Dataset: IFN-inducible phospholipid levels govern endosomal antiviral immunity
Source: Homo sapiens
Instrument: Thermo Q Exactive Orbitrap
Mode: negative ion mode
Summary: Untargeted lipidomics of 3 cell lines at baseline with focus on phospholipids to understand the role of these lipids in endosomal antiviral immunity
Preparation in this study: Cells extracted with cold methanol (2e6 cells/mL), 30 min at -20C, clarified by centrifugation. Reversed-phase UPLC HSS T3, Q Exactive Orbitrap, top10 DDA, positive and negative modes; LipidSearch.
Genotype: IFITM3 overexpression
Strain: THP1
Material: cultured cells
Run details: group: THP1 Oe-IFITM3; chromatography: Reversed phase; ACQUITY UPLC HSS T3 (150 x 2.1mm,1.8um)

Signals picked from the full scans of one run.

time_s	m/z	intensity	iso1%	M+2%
901	627.5230	1.9e4	-	-
901	613.5069	1.8e4	-	-
901	461.3343	1.7e4	-	-
901	838.5460	1.7e4	-	-
901	859.6927	1.6e4	-	-
901	570.3420	1.3e4	-	-
903	828.5201	3.4e4	-	-
903	744.4877	3.3e4	69	-
903	676.5323	2.4e4	-	-
903	874.6116	2.3e4	-	-
903	555.2227	2.3e4	-	-
903	911.5391	2.1e4	-	-
903	931.6025	2.0e4	-	-
903	595.3736	1.5e4	-	-
904	781.5736	8.8e4	-	-
904	886.6194	4.5e4	62	-
904	908.5659	3.1e4	-	-
904	1168.7954	2.1e4	-	-
904	1419.9382	1.9e4	80	-
904	368.2431	1.6e4	-	-
904	461.1621	1.6e4	-	-
904	688.5309	1.5e4	-	-
904	879.6701	1.5e4	-	-
904	1492.1489	1.3e4	-	-
906	858.5870	9.5e4	55	-
906	802.5173	5.5e4	46	44
906	875.5784	3.4e4	38	-
906	1490.1472	3.0e4	-	-
906	914.5166	2.2e4	-	-
906	892.5704	2.1e4	-	-
906	845.5125	1.9e4	-	-
906	154.0504	1.4e4	-	-
906	887.4931	1.2e4	-	-
907	855.6647	6.7e4	-	-
907	519.3499	2.5e4	-	-
907	394.1764	2.4e4	-	-
907	940.6318	2.1e4	-	-
907	337.1857	1.9e4	-	-
907	824.5821	1.8e4	-	-
907	890.5959	1.4e4	-	-
